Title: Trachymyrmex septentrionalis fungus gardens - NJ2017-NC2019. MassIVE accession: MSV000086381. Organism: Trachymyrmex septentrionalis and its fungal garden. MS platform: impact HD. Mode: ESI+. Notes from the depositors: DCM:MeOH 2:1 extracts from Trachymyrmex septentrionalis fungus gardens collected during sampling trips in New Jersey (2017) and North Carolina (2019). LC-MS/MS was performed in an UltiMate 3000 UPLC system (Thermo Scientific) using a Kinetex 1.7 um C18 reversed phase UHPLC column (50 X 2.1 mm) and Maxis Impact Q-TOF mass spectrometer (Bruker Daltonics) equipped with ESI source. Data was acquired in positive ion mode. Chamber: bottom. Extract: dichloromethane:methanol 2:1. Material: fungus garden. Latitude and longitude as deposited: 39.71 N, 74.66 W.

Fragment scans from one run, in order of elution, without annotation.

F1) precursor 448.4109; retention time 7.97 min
peakList = {83.0554: 4, 95.0569: 5, 97.0719: 5, 106.0360: 4, 109.0739: 12, 120.0574: 5, 121.0734: 11, 149.1105: 11, 181.0655: 4, 208.1586: 4, 210.2059: 5, 237.0938: 5, 292.2880: 21, 310.3012: 5, 320.2844: 10, 334.3053: 4, 350.3036: 5, 418.4012: 14, 420.4149: 5, 420.4514: 5, 428.4207: 100, 429.4212: 48, 430.3976: 18, 431.4035: 5, 445.4176: 7, 445.4489: 5, 446.4340: 7, 448.4126: 26}

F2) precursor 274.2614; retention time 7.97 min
peakList = {88.0449: 12, 102.0654: 6, 106.0606: 9, 230.1235: 5, 230.2376: 5, 254.2341: 14, 255.2419: 6, 256.2512: 25, 272.2425: 7, 274.2605: 100}

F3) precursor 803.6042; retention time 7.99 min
peakList = {211.0775: 3, 212.1442: 2, 227.1152: 2, 279.2171: 2, 319.2153: 6, 321.2290: 2, 489.3527: 2, 491.3675: 2, 505.3446: 6, 506.3511: 3, 507.3589: 3, 545.3441: 7, 546.3817: 2, 547.3625: 6, 548.3690: 2, 613.4785: 4, 614.4811: 2, 615.4987: 4, 629.4845: 2, 673.4625: 4, 674.4727: 3, 785.5895: 6, 786.5969: 4, 799.6119: 2, 800.6054: 14, 801.4799: 2, 801.5903: 98, 803.6014: 100}

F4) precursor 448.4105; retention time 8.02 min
peakList = {81.0379: 9, 85.0723: 5, 95.0562: 11, 110.0314: 5, 121.0735: 10, 123.0905: 7, 124.0577: 5, 135.0952: 7, 163.1272: 6, 165.0677: 6, 220.1525: 6, 251.1124: 6, 292.2894: 21, 293.2894: 13, 302.2694: 6, 310.2962: 7, 320.2842: 19, 321.2935: 6, 403.4063: 5, 418.4007: 23, 420.4137: 13, 428.4200: 100, 429.4227: 44, 430.4013: 21, 445.4185: 7, 445.4604: 7, 446.4265: 12, 448.4073: 38}

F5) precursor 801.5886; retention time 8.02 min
peakList = {227.1136: 2, 249.0953: 3, 277.1994: 2, 319.2124: 5, 321.2286: 2, 335.2096: 2, 489.3484: 2, 505.3467: 10, 506.3507: 3, 543.3651: 2, 545.3426: 7, 546.3430: 2, 547.3592: 4, 575.5070: 2, 613.4760: 6, 615.5015: 3, 616.5112: 2, 631.5074: 2, 671.4544: 2, 673.4695: 3, 674.4675: 2, 785.5913: 5, 787.5923: 2, 798.6008: 4, 798.6321: 4, 799.4966: 2, 799.6025: 18, 801.5895: 100}

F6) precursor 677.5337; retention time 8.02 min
peakList = {138.0022: 13, 139.0118: 14, 195.0832: 7, 198.0317: 17, 207.0847: 7, 211.0395: 25, 223.1119: 13, 231.1525: 24, 318.2409: 7, 351.2048: 7, 377.2592: 9, 383.2286: 13, 393.2503: 7, 435.3018: 24, 477.3464: 8, 505.3787: 13, 521.4191: 7, 535.3961: 12, 536.3953: 7, 547.3964: 100, 548.3999: 34, 549.4014: 9, 659.5233: 15, 660.5327: 7, 674.5038: 27, 675.5153: 33, 675.5569: 39, 677.5348: 78}

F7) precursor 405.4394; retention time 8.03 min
peakList = {69.0367: 13, 71.0527: 10, 83.0552: 41, 84.0598: 4, 85.0704: 16, 95.0561: 5, 97.0723: 100, 98.0730: 7, 111.0900: 39, 125.1063: 5, 251.1108: 5, 275.1130: 4, 402.4041: 6, 403.2055: 11, 403.2397: 8}

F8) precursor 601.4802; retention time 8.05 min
peakList = {221.0963: 4, 264.2559: 5, 265.2508: 4, 282.2654: 8, 300.2799: 4, 317.1989: 39, 318.2047: 14, 319.2071: 5, 426.3740: 3, 501.3842: 4, 582.5378: 5, 584.4798: 4, 598.4446: 5, 598.5869: 5, 599.3498: 5, 599.4673: 7, 599.5064: 15, 601.4788: 100}

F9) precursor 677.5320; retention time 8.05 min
peakList = {123.0136: 6, 123.0909: 7, 138.0026: 7, 139.0107: 10, 198.0301: 8, 207.0845: 6, 211.0421: 10, 223.1145: 8, 231.1542: 13, 253.0931: 6, 335.1346: 6, 435.3015: 20, 436.3014: 7, 491.3694: 11, 507.3604: 10, 536.3954: 9, 547.3933: 100, 548.3996: 37, 549.4073: 9, 615.5043: 6, 659.5201: 14, 660.5336: 6, 674.4901: 8, 674.5552: 12, 675.3697: 8, 675.4143: 8, 675.5227: 24, 677.5402: 46}

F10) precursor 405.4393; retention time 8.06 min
peakList = {69.0367: 21, 71.0522: 8, 79.0230: 4, 83.0549: 53, 84.0585: 9, 85.0718: 14, 97.0718: 100, 98.0747: 4, 109.0756: 4, 111.0897: 39, 125.1074: 7, 139.1237: 5, 245.0990: 3, 389.2346: 4, 402.3880: 4, 403.1991: 4, 403.2375: 4, 403.4039: 8}

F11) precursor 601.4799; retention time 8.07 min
peakList = {95.0550: 6, 123.0149: 6, 275.1136: 22, 282.2635: 9, 300.2798: 11, 317.2000: 71, 318.2008: 12, 320.2176: 5, 582.5499: 11, 583.5409: 7, 598.4540: 9, 598.4962: 13, 598.5958: 10, 599.3116: 6, 599.3491: 5, 599.5286: 27, 601.4813: 100}

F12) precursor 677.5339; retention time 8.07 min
peakList = {109.0733: 6, 119.0593: 6, 121.0764: 6, 123.0163: 7, 155.0880: 10, 198.0323: 8, 211.0410: 8, 223.1165: 7, 231.1520: 7, 263.1095: 6, 277.2027: 5, 319.2165: 5, 363.2752: 6, 383.2338: 8, 435.2973: 8, 477.3524: 6, 505.3701: 8, 547.3915: 100, 548.3990: 55, 549.4027: 7, 659.5251: 15, 660.5164: 6, 674.5119: 17, 674.5775: 11, 675.3740: 6, 675.5151: 25, 675.6320: 9, 677.5359: 33}

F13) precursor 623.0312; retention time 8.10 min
peakList = {269.9256: 4, 287.9330: 6, 289.9328: 7, 331.9459: 12, 351.9501: 11, 373.9624: 6, 393.9644: 19, 413.9694: 17, 415.9652: 15, 455.9828: 17, 457.9780: 7, 475.9894: 26, 477.9852: 38, 478.9814: 5, 540.0037: 100, 541.0089: 11, 558.0158: 38, 559.0176: 6, 623.0322: 98}

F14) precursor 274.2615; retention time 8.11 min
peakList = {88.0452: 16, 105.0424: 5, 106.0586: 9, 212.2189: 7, 254.2330: 14, 256.2484: 26, 274.2618: 100}

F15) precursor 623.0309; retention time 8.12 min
peakList = {248.9662: 4, 269.9243: 5, 287.9341: 4, 311.9370: 3, 331.9446: 9, 351.9528: 8, 371.9609: 4, 373.9644: 4, 391.9680: 4, 393.9646: 18, 413.9711: 12, 415.9644: 10, 455.9836: 14, 457.9769: 7, 475.9888: 18, 477.9862: 27, 478.9771: 4, 540.0043: 82, 541.0070: 9, 558.0134: 29, 623.0320: 100}

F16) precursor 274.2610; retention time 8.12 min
peakList = {88.0461: 6, 102.0645: 5, 106.0584: 10, 230.1222: 4, 230.2345: 4, 254.2331: 7, 256.2487: 18, 272.2435: 5, 274.2603: 100}

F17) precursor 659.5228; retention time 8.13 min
peakList = {121.0767: 2, 147.0969: 2, 317.1998: 4, 319.2120: 3, 331.2159: 2, 337.2635: 2, 341.3007: 2, 352.3870: 1, 373.2251: 2, 375.2402: 2, 377.2616: 2, 383.2371: 2, 439.1964: 2, 447.1080: 1, 489.3487: 2, 491.3610: 2, 557.5214: 1, 599.5533: 2, 615.5189: 2, 656.4881: 3, 656.5666: 4, 657.3617: 2, 657.4044: 5, 657.5074: 11, 657.5726: 8, 659.5214: 100}

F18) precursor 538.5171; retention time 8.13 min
peakList = {95.0555: 5, 109.0727: 6, 123.0927: 5, 180.1552: 5, 196.1887: 10, 197.1907: 4, 208.1881: 100, 209.1951: 16, 226.2024: 16, 236.2206: 7, 237.0940: 6, 256.2503: 29, 264.2564: 18, 265.2596: 7, 282.2675: 5, 283.2520: 13, 284.2514: 5, 284.2844: 18, 311.2833: 28, 478.4960: 11, 520.4991: 9, 535.3021: 6, 535.3252: 8, 535.4638: 6, 536.3166: 4, 536.4462: 5, 536.4704: 5, 536.6125: 7}

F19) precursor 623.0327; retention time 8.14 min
peakList = {125.9658: 6, 248.9655: 4, 269.9229: 6, 287.9364: 6, 289.9310: 7, 331.9449: 14, 351.9520: 8, 353.9492: 5, 373.9578: 5, 393.9638: 23, 395.9584: 5, 411.9731: 4, 413.9701: 17, 415.9669: 9, 455.9827: 19, 457.9809: 6, 475.9920: 20, 477.9862: 40, 478.9891: 4, 540.0043: 85, 541.0033: 7, 558.0147: 34, 623.0305: 100}

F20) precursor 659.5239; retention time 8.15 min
peakList = {95.0548: 1, 155.0872: 1, 193.1043: 1, 245.2089: 1, 269.1237: 1, 317.1996: 1, 319.2150: 7, 320.2161: 1, 321.2293: 2, 341.2967: 2, 349.2209: 1, 373.2257: 1, 375.2483: 3, 377.2758: 1, 383.2373: 1, 491.3747: 1, 551.3287: 1, 656.4795: 2, 656.5190: 2, 656.6132: 2, 657.4035: 5, 657.5070: 6, 659.5226: 100}

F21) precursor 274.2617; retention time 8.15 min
peakList = {88.0466: 8, 102.0634: 4, 106.0588: 8, 254.2337: 11, 256.2495: 25, 274.2614: 100}

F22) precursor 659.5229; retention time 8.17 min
peakList = {107.0578: 1, 121.0781: 1, 135.0950: 1, 147.0926: 1, 149.1102: 1, 191.0828: 1, 203.1240: 1, 263.2223: 1, 317.1970: 1, 319.2126: 7, 320.2210: 1, 321.2323: 1, 337.2603: 1, 341.2975: 2, 349.2659: 1, 375.2448: 3, 376.2439: 1, 377.2583: 1, 378.2645: 1, 491.3692: 1, 603.5345: 1, 605.3764: 1, 656.4883: 1, 656.5775: 1, 657.4043: 6, 657.5089: 4, 659.5219: 100}

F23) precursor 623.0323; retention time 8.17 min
peakList = {125.9650: 4, 269.9252: 5, 289.9302: 5, 331.9451: 10, 333.9446: 4, 349.9567: 4, 351.9525: 6, 373.9552: 4, 393.9638: 18, 395.9576: 4, 413.9708: 12, 415.9659: 10, 455.9833: 18, 475.9883: 17, 477.9843: 35, 540.0018: 91, 541.0062: 9, 558.0157: 28, 623.0307: 100}

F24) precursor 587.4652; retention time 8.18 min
peakList = {283.2519: 5, 331.2152: 66, 332.2163: 12, 529.3820: 4, 558.0225: 6, 566.4849: 4, 566.5488: 4, 568.5382: 4, 584.4634: 6, 584.5018: 17, 584.5833: 4, 585.2838: 4, 585.3501: 5, 585.3875: 7, 585.4490: 28, 585.4897: 20, 585.5521: 8, 587.4649: 100}

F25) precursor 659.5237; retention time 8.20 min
peakList = {119.0605: 1, 123.0927: 1, 293.1660: 1, 319.2132: 7, 320.2175: 1, 321.2279: 2, 322.2337: 1, 337.2605: 1, 338.2657: 1, 341.2957: 2, 342.3040: 1, 375.2431: 3, 376.2461: 1, 491.3705: 1, 603.5356: 1, 656.5149: 1, 656.6072: 1, 657.4027: 4, 657.5158: 2, 659.5241: 100}

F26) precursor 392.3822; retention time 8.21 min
peakList = {69.0371: 5, 93.0408: 4, 95.0563: 5, 100.0846: 7, 109.0733: 5, 110.0681: 7, 123.0929: 5, 135.0927: 3, 152.1273: 3, 154.1373: 70, 155.1413: 9, 180.1586: 3, 182.1332: 32, 183.1379: 6, 278.2746: 3, 292.2883: 12, 364.3855: 100, 365.3891: 21, 366.3969: 5, 373.1957: 3, 374.3734: 6, 392.3817: 94}

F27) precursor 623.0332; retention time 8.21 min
peakList = {287.9382: 5, 289.9326: 7, 290.9171: 6, 291.9264: 4, 331.9435: 14, 333.9397: 4, 349.9550: 5, 351.9521: 12, 353.9482: 6, 373.9572: 4, 393.9646: 19, 413.9757: 9, 415.9658: 15, 455.9839: 22, 457.9846: 5, 475.9908: 21, 477.9842: 33, 540.0051: 89, 541.0058: 11, 558.0168: 25, 623.0317: 100}

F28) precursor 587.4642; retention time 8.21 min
peakList = {111.0932: 2, 135.0920: 3, 137.1091: 3, 168.1194: 2, 209.0953: 3, 235.1138: 2, 251.1100: 2, 283.2496: 2, 307.1408: 2, 311.2921: 3, 331.2143: 49, 332.2190: 13, 333.2281: 7, 446.3915: 2, 566.5499: 4, 584.2769: 3, 584.4978: 5, 584.6044: 4, 585.3176: 3, 585.3691: 7, 585.4545: 14, 585.5251: 8, 585.5779: 5, 587.4633: 100}

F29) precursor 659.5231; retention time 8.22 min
peakList = {109.0727: 1, 319.2147: 8, 320.2182: 1, 321.2315: 1, 341.2959: 2, 375.2421: 3, 376.2450: 1, 377.2596: 1, 491.3718: 1, 495.2628: 1, 551.3276: 1, 656.5627: 1, 657.4069: 3, 657.5132: 2, 657.5527: 1, 659.5238: 100}

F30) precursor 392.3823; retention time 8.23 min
peakList = {84.0489: 5, 95.0572: 4, 100.0847: 4, 109.0740: 3, 121.0720: 3, 123.0899: 3, 154.1370: 82, 155.1418: 12, 182.1352: 38, 183.1386: 5, 292.2898: 10, 293.2903: 3, 294.3037: 4, 322.2991: 3, 333.1537: 4, 364.3861: 100, 365.3906: 24, 374.3709: 3, 392.3816: 98}

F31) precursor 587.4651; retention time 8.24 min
peakList = {133.0782: 3, 147.0911: 2, 181.0649: 3, 193.0631: 2, 311.2820: 2, 331.2151: 54, 332.2179: 12, 333.2285: 5, 558.0098: 4, 584.4685: 4, 584.5446: 4, 585.3320: 3, 585.3741: 3, 585.4864: 9, 585.5768: 2, 587.4641: 100}

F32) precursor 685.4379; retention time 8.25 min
peakList = {683.4242: 1, 685.4371: 100}

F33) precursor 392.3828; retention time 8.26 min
peakList = {71.0545: 2, 81.0392: 3, 82.0334: 2, 84.0513: 5, 95.0560: 5, 97.0727: 3, 100.0842: 6, 110.0698: 6, 122.0706: 2, 138.1072: 2, 152.1214: 2, 154.1375: 80, 155.1415: 5, 168.1541: 3, 182.1340: 31, 183.1366: 5, 278.2684: 2, 292.2867: 9, 294.3054: 5, 362.3698: 3, 364.3849: 94, 365.3894: 32, 366.3907: 3, 373.1907: 3, 374.3716: 4, 375.2030: 2, 375.3681: 2, 392.3817: 100}

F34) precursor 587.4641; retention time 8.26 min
peakList = {97.0722: 3, 119.0571: 2, 123.0915: 4, 157.0817: 2, 209.0978: 2, 284.2557: 2, 331.2159: 63, 332.2173: 11, 333.2323: 11, 334.2309: 3, 558.0150: 3, 568.5392: 2, 584.3533: 2, 584.5041: 3, 584.5515: 3, 585.3405: 3, 585.4543: 4, 585.5133: 7, 587.4631: 100}

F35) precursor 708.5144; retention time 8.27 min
peakList = {123.0935: 1, 181.0655: 1, 383.1319: 3, 439.1984: 17, 440.2056: 5, 441.2042: 1, 495.2627: 91, 496.2651: 30, 497.2688: 7, 551.3266: 100, 552.3307: 41, 553.3326: 9, 554.3436: 1, 607.3910: 97, 608.3935: 42, 609.3983: 8, 610.4053: 1, 663.3862: 1, 663.4536: 78, 664.4575: 38, 665.4604: 7, 666.4782: 2, 705.4553: 1, 705.5329: 4, 705.6008: 8, 706.4678: 1, 706.5961: 5, 708.5139: 2}

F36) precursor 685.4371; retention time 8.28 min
peakList = {685.4368: 100}

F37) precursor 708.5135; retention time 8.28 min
peakList = {383.1307: 2, 439.1991: 17, 440.2032: 5, 495.2630: 85, 496.2657: 27, 497.2703: 4, 551.3265: 99, 552.3289: 38, 553.3301: 7, 607.3904: 100, 608.3937: 41, 609.3954: 10, 610.3994: 1, 663.4532: 71, 664.4582: 36, 665.4627: 7, 666.4644: 2, 705.5350: 2, 705.6043: 5, 706.5724: 1, 706.6075: 2, 708.5157: 2}

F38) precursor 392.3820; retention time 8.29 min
peakList = {81.0381: 2, 83.0499: 2, 84.0484: 2, 93.0407: 3, 95.0564: 3, 100.0818: 2, 102.0985: 2, 109.0742: 4, 110.0701: 2, 111.0893: 2, 112.0840: 2, 128.1180: 3, 149.1069: 2, 152.1200: 4, 154.1367: 72, 155.1413: 7, 168.1552: 5, 180.1532: 2, 182.1337: 35, 183.1378: 6, 292.2883: 10, 293.2901: 2, 333.1567: 2, 364.3858: 100, 365.3891: 19, 366.3932: 3, 374.3729: 3, 392.3815: 99}

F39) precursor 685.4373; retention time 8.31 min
peakList = {685.4368: 100}

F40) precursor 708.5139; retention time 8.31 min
peakList = {383.1328: 3, 439.1983: 18, 440.2035: 4, 495.2627: 91, 496.2662: 29, 497.2682: 5, 551.3270: 100, 552.3299: 37, 553.3328: 7, 607.3898: 94, 608.3928: 39, 609.3972: 8, 663.4542: 71, 664.4572: 35, 665.4583: 8, 666.4636: 1, 705.6063: 3, 706.6002: 2, 708.5070: 1}

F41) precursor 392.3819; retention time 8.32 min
peakList = {82.0354: 2, 83.0542: 3, 84.0489: 4, 95.0572: 4, 100.0843: 3, 107.0572: 2, 109.0753: 4, 110.0706: 3, 122.0699: 2, 123.0551: 2, 123.0895: 4, 154.1368: 71, 155.1405: 9, 168.1535: 4, 182.1346: 34, 183.1360: 6, 292.2862: 7, 364.3858: 100, 365.3900: 19, 366.3882: 3, 374.3716: 4, 392.3817: 80}

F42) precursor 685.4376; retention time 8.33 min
peakList = {685.4370: 100}

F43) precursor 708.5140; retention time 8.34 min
peakList = {383.1326: 3, 439.1983: 18, 440.2034: 5, 495.2630: 94, 496.2661: 28, 497.2708: 4, 551.3267: 100, 552.3300: 37, 553.3322: 8, 554.3383: 2, 607.3901: 93, 608.3936: 44, 609.3961: 9, 610.4026: 1, 663.4537: 64, 664.4576: 36, 665.4620: 8, 666.4683: 1, 705.5919: 2, 706.6028: 1, 708.5085: 2}

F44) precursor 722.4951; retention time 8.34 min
peakList = {439.1992: 4, 440.2006: 1, 495.2630: 19, 496.2660: 6, 551.3277: 20, 552.3306: 8, 553.3342: 2, 607.3909: 18, 608.3953: 8, 609.3960: 1, 663.4542: 11, 664.4583: 5, 665.4598: 1, 685.4372: 100, 686.4409: 30, 687.4457: 2, 703.4476: 1}

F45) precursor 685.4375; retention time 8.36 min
peakList = {685.4369: 100}

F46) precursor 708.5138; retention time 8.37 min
peakList = {383.1334: 2, 439.1979: 18, 440.2022: 5, 495.2628: 91, 496.2661: 28, 497.2668: 5, 551.3273: 100, 552.3307: 34, 553.3362: 9, 607.3904: 89, 608.3940: 42, 609.3961: 8, 663.4535: 67, 664.4576: 36, 665.4606: 9, 705.6035: 2, 706.5947: 1, 708.5169: 2}

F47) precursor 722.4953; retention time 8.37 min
peakList = {439.1985: 4, 440.2047: 1, 495.2631: 20, 496.2658: 6, 497.2683: 1, 551.3273: 20, 552.3297: 9, 553.3339: 1, 607.3904: 18, 608.3957: 8, 609.3965: 2, 663.4553: 11, 664.4572: 6, 665.4634: 1, 685.4372: 100, 686.4408: 32, 687.4435: 2, 703.4467: 1}

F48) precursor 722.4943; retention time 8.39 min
peakList = {439.1991: 4, 440.2021: 1, 495.2630: 20, 496.2664: 7, 497.2709: 1, 551.3269: 22, 552.3312: 8, 553.3337: 1, 607.3904: 20, 608.3941: 9, 609.3973: 2, 663.4530: 12, 664.4578: 6, 665.4616: 1, 685.4370: 100, 686.4407: 31, 687.4468: 2, 703.4476: 1}

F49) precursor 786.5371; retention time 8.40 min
peakList = {122.0702: 2, 123.0668: 3, 124.0614: 100, 125.0624: 11, 439.2021: 3, 489.3488: 1, 495.2646: 23, 496.2668: 7, 497.2694: 1, 551.3274: 30, 552.3281: 10, 553.3331: 2, 607.3892: 33, 608.3945: 12, 609.3992: 2, 615.4992: 2, 663.4531: 24, 664.4562: 12, 665.4629: 3}

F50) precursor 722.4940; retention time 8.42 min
peakList = {439.1991: 5, 440.2012: 1, 495.2633: 24, 496.2671: 8, 497.2704: 1, 551.3278: 26, 552.3310: 10, 553.3355: 2, 607.3920: 22, 608.3948: 10, 609.3973: 2, 663.4551: 14, 664.4583: 8, 665.4614: 2, 685.4377: 100, 686.4418: 31, 687.4452: 2, 703.4462: 1}

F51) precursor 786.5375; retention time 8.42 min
peakList = {122.0707: 4, 123.0667: 3, 124.0614: 100, 125.0617: 8, 439.1978: 3, 440.2031: 1, 495.2626: 26, 496.2663: 10, 497.2720: 2, 551.3270: 32, 552.3318: 14, 553.3336: 3, 607.3896: 30, 608.3954: 15, 609.3987: 3, 663.4548: 20, 664.4576: 10, 665.4626: 3}
